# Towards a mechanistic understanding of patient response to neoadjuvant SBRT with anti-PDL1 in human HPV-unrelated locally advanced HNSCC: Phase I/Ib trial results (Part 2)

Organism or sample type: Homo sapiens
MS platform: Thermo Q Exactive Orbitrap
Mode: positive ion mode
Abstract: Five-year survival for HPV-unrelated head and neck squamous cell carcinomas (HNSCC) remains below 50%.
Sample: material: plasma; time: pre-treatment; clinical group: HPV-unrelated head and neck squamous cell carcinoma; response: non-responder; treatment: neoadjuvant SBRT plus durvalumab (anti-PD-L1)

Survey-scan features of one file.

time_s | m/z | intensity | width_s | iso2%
200 | 90.055 | 1.3e3 | 4 | -
201 | 105.953 | 5.6e4 | 8 | -
201 | 796.524 | 6.1e3 | 5 | -
201 | 838.509 | 5.3e3 | 5 | -
201 | 799.543 | 2.7e3 | 4 | -
201 | 150.103 | 2.2e3 | 7 | -
201 | 177.113 | 2.1e3 | 8 | -
201 | 785.084 | 2.0e3 | 8 | -
201 | 468.419 | 2.0e3 | 9 | -
201 | 99.055 | 4.0e4 | 3 | -
201 | 100.063 | 3.1e4 | 3 | -
201 | 85.040 | 2.4e4 | 3 | -
201 | 366.373 | 2.0e4 | 4 | -
201 | 489.310 | 1.8e4 | 4 | -
201 | 512.386 | 1.2e4 | 4 | -
201 | 182.985 | 9.2e3 | 33 | -
201 | 110.071 | 7.9e3 | 4 | -
201 | 120.055 | 7.9e3 | 4 | -
201 | 154.990 | 7.0e3 | 28 | -
201 | 117.066 | 6.2e3 | 3 | -
201 | 68.050 | 6.0e3 | 3 | -
201 | 152.082 | 5.9e3 | 4 | -
201 | 213.983 | 5.3e3 | 18 | -
201 | 203.933 | 5.1e3 | 14 | -
201 | 127.086 | 4.7e3 | 4 | -
201 | 141.102 | 4.4e3 | 13 | -
201 | 236.998 | 4.2e3 | 10 | -
201 | 795.067 | 3.4e3 | 8 | -
201 | 154.097 | 3.4e3 | 3 | -
201 | 138.995 | 3.0e3 | 16 | -
201 | 740.521 | 2.8e3 | 32 | -
201 | 809.649 | 2.7e3 | 9 | -
201 | 836.669 | 2.1e3 | 5 | -
201 | 743.575 | 2.0e3 | 11 | -
201 | 252.196 | 2.0e3 | 3 | -
201 | 202.109 | 2.0e3 | 3 | -
201 | 147.066 | 1.9e3 | 3 | -
201 | 171.943 | 1.7e3 | 11 | -
201 | 112.087 | 1.6e3 | 4 | -
201 | 141.066 | 1.5e3 | 4 | -
202 | 82.945 | 3.2e4 | 15 | -
202 | 135.084 | 4.8e3 | 3 | -
202 | 148.993 | 4.0e3 | 16 | -
202 | 130.533 | 3.8e3 | 11 | -
202 | 162.907 | 3.3e3 | 9 | -
202 | 110.522 | 2.7e3 | 17 | -
202 | 112.112 | 2.0e3 | 5 | -
202 | 115.095 | 2.0e3 | 14 | -
202 | 131.082 | 1.9e3 | 12 | -
202 | 98.079 | 1.6e3 | 9 | -
202 | 753.054 | 1.3e3 | 4 | -
202 | 131.533 | 2.4e4 | 15 | -
202 | 375.214 | 5.4e3 | 3 | -
202 | 160.996 | 4.4e3 | 28 | -
202 | 216.923 | 2.5e3 | 11 | -
202 | 155.154 | 2.3e3 | 9 | -
202 | 106.950 | 2.0e3 | 4 | -
203 | 104.107 | 1.8e4 | 3 | -
203 | 490.313 | 6.1e3 | 4 | -
203 | 284.294 | 4.5e3 | 4 | -
203 | 106.001 | 2.7e3 | 10 | -
203 | 133.530 | 2.3e3 | 3 | -
203 | 261.130 | 2.2e3 | 18 | -
203 | 192.138 | 1.8e3 | 22 | -
203 | 116.082 | 1.6e3 | 6 | -
203 | 411.265 | 3.1e4 | 4 | -
203 | 484.354 | 2.4e4 | 4 | -
203 | 104.959 | 3.3e3 | 19 | -
204 | 89.507 | 1.7e3 | 20 | -
205 | 81.045 | 9.2e4 | 2 | -
205 | 310.310 | 3.4e4 | 3 | -
205 | 99.055 | 2.8e4 | 2 | -
205 | 163.098 | 1.7e4 | 4 | -
205 | 98.071 | 1.1e4 | 2 | -
205 | 71.060 | 1.1e4 | 2 | -
205 | 96.055 | 7.0e3 | 5 | -
205 | 72.044 | 6.4e3 | 4 | -
205 | 274.273 | 1.6e3 | 8 | -
205 | 340.348 | 1.5e3 | 4 | -
205 | 157.988 | 1.3e3 | 3 | -
205 | 140.082 | 5.5e4 | 3 | -
205 | 179.093 | 2.7e4 | 3 | -
205 | 122.071 | 2.1e4 | 4 | -
205 | 136.087 | 1.3e4 | 2 | -
205 | 218.103 | 2.9e3 | 4 | -
205 | 131.962 | 2.4e3 | 36 | -
205 | 783.067 | 2.3e3 | 11 | -
205 | 135.117 | 2.2e3 | 16 | -
205 | 167.101 | 1.8e3 | 4 | -
206 | 226.159 | 1.6e3 | 6 | -
207 | 111.522 | 3.6e3 | 11 | -
207 | 172.103 | 2.3e3 | 24 | -
207 | 772.582 | 2.0e3 | 4 | -
207 | 771.573 | 1.9e3 | 3 | -
207 | 438.378 | 1.5e3 | 8 | -
207 | 103.955 | 1.5e5 | 6 | -
207 | 81.045 | 8.0e4 | 3 | -
207 | 105.953 | 6.3e4 | 7 | -
207 | 99.055 | 2.4e4 | 2 | -
207 | 369.351 | 2.3e4 | 4 | -
